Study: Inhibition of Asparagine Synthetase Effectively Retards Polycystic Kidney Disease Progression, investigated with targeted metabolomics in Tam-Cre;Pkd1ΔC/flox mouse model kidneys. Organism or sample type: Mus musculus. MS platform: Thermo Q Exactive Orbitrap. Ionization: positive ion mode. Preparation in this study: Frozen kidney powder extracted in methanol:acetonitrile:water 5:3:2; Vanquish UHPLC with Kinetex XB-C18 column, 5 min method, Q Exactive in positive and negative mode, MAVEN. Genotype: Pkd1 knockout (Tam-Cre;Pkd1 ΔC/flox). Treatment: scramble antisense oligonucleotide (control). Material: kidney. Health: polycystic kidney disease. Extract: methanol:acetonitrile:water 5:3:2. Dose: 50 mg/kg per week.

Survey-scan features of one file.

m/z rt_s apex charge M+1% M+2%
100.076 44 6.2e5 - - -
343.211 44 3.0e5 - - -
187.000 44 8.2e4 - - -
327.201 45 8.6e4 - - -
308.103 45 7.5e4 - - -
229.907 45 1.3e5 - - -
153.041 45 1.3e5 - - -
142.948 46 1.1e5 - - -
189.087 46 9.9e4 - - -
284.134 46 1.8e5 - - -
260.106 46 1.3e5 - - -
205.064 46 1.2e5 - - -
149.940 46 9.8e4 - - -
448.291 46 4.4e5 1 23 -
131.930 47 1.3e5 - - -
159.028 47 6.8e4 - - -
172.956 47 7.5e5 1 5 36
167.013 47 9.2e4 - - -
175.955 47 7.4e4 - - -
99.014 47 1.0e5 - - -
85.076 47 7.3e4 - - -
441.188 48 7.6e4 1 26 -
428.037 48 1.2e6 1 11 2
450.019 48 1.5e5 - - -
110.522 48 1.0e5 - - -
168.983 48 1.0e5 - - -
145.990 48 7.6e4 - - -
261.491 48 2.9e5 2 26 -
105.520 48 1.3e5 - - -
111.020 49 1.1e6 1 2 -
88.076 49 1.7e5 - - -
182.029 49 1.6e5 - - -
127.979 49 1.3e5 - - -
134.039 49 7.5e4 - - -
106.086 49 6.8e4 - - -
319.955 49 1.3e5 - - -
526.954 49 7.4e4 - - -
90.009 49 8.5e4 - - -
175.942 50 9.1e4 - - -
345.894 50 7.8e4 - - -
308.082 50 1.2e5 - - -
144.982 50 1.2e5 - - -
222.112 51 1.1e5 - - -
140.996 51 7.5e4 - - -
144.957 51 7.2e4 - - -
608.089 51 3.6e5 - - -
574.095 51 6.5e4 - - -
170.982 52 1.5e5 - - -
169.036 52 1.2e5 - - -
141.959 52 7.7e5 1 4 -
309.089 52 2.0e5 - - -
185.983 52 1.9e5 - - -
251.070 52 1.7e5 - - -
179.048 52 1.3e5 - - -
609.093 52 9.3e4 - - -
102.128 52 8.3e4 - - -
233.059 52 8.0e4 - - -
247.129 52 7.5e4 - - -
77.023 52 7.4e4 - - -
342.575 52 7.2e4 - - -
256.103 52 6.8e4 - - -
166.053 52 4.8e5 1 4 -
148.043 52 4.2e5 - - -
150.058 52 2.5e5 - - -
137.988 52 2.2e5 - - -
128.951 52 1.1e5 - - -
169.977 52 9.4e4 - - -
159.028 52 8.2e4 - - -
630.071 52 7.0e4 - - -
137.046 53 1.3e6 1 5 8
215.016 53 6.0e5 - - -
613.159 53 3.4e5 1 24 -
140.987 53 3.0e5 - - -
230.982 53 2.6e5 - - -
233.982 53 2.4e5 - - -
242.982 53 2.4e5 - - -
371.604 53 2.2e5 - - -
287.980 53 2.0e5 - - -
193.068 53 1.8e5 - - -
259.129 53 1.8e5 - - -
335.977 53 1.2e5 - - -
290.135 53 9.4e4 - - -
143.082 53 9.3e4 - - -
320.091 53 9.0e4 - - -
305.128 53 7.7e4 - - -
210.061 53 7.7e4 - - -
176.055 53 7.4e4 - - -
204.134 53 7.0e4 - - -
289.981 53 6.6e4 - - -
334.043 53 6.6e4 - - -
275.009 53 6.6e4 - - -
250.038 53 1.1e6 1 8 5
130.050 53 6.6e5 - - -
153.041 53 6.1e5 - - -
666.132 53 5.3e5 1 22 -
248.149 53 3.9e5 - - -
165.055 53 3.8e5 - - -
349.118 53 3.5e5 - - -
113.035 53 2.7e5 - - -
158.118 53 2.2e5 - - -
269.088 53 2.1e5 - - -
360.529 53 1.9e5 1 29 -
325.056 53 1.9e5 2 40 -
99.531 53 1.7e5 - - -
245.077 53 1.6e5 - - -
360.025 53 1.6e5 1 21 -
437.134 53 1.4e5 - - -
261.144 53 9.4e4 - - -
359.017 53 8.8e4 - - -
136.076 53 8.5e4 - - -
269.101 53 8.4e4 - - -
233.113 53 8.2e4 - - -
205.029 53 7.6e4 - - -
147.612 53 7.5e4 - - -
208.064 53 6.8e4 - - -
284.099 53 1.2e5 - - -
261.058 53 3.4e5 1 10 -
205.064 53 2.1e5 - - -
338.102 53 1.2e5 - - -
110.522 53 7.5e4 - - -
90.008 54 1.0e5 - - -
291.070 54 8.1e4 - - -
126.972 54 2.0e5 - - -
142.966 54 1.4e5 - - -
214.004 54 1.5e5 - - -
173.980 55 1.1e5 - - -
110.522 55 8.5e4 - - -
173.977 55 6.6e4 - - -
158.961 56 1.1e6 - - -
405.009 56 2.1e5 - - -
249.054 56 9.0e4 - - -
86.097 56 7.7e5 - - -
190.988 56 3.2e5 - - -
244.998 56 1.1e5 - - -
213.980 56 1.4e5 - - -
168.013 56 7.0e4 - - -
176.038 57 1.3e5 - - -
204.087 57 1.0e5 - - -
111.020 57 1.1e6 - - -
99.512 57 1.6e6 - - -
292.202 59 6.0e5 1 16 -
147.044 59 5.1e5 1 10 4
146.605 60 3.5e5 - - -
146.165 60 3.4e5 - - -
90.008 60 1.0e5 - - -
110.522 60 1.1e5 - - -
258.977 61 8.4e4 - - -
162.058 62 5.9e5 1 7 6
464.081 62 2.5e5 1 17 -
314.091 62 1.8e5 2 23 -
110.522 62 9.0e4 - - -
91.006 62 1.6e5 - - -
218.139 63 1.1e6 1 11 -
113.528 63 8.9e4 - - -
100.011 63 6.1e5 - - -
262.165 63 2.0e5 1 14 -
90.009 63 1.1e5 - - -
99.014 64 2.6e5 - - -
73.532 64 9.9e4 - - -
110.542 64 6.6e4 - - -
232.980 64 2.4e5 - - -
177.055 65 1.9e5 1 10 -
161.610 65 6.6e4 - - -
322.107 65 3.0e5 1 14 -
173.078 66 9.2e4 - - -
110.020 67 1.3e6 - - -
110.522 67 1.2e5 - - -
250.093 68 8.0e4 - - -
99.014 68 2.7e5 - - -
99.014 70 2.8e5 - - -
81.521 70 4.2e5 - - -
90.009 70 1.4e5 - - -
101.509 70 1.1e5 - - -
82.537 71 5.5e5 - - -
99.014 72 3.0e5 - - -
112.528 72 1.8e5 - - -
143.040 72 9.3e4 - - -
119.086 74 5.4e5 - - -
100.014 74 1.3e5 - - -
99.014 75 3.0e5 - - -
99.014 78 2.5e5 - - -
176.972 78 8.7e5 - - -
110.522 78 1.1e5 - - -
158.003 78 5.2e5 - - -
297.082 78 1.9e5 - - -
119.528 78 8.8e4 - - -
158.965 79 6.6e4 - - -
87.081 79 2.7e5 - - -
110.522 79 7.9e4 - - -
255.232 80 1.1e5 - - -
91.028 80 7.5e4 - - -
161.970 80 7.7e4 - - -
99.014 80 2.6e5 - - -
176.013 80 1.2e5 - - -
125.986 80 1.2e5 - - -
131.904 81 7.2e4 - - -
90.009 82 1.1e5 - - -
79.018 82 2.3e5 - - -
148.019 82 6.9e4 - - -
159.969 83 3.1e5 - - -
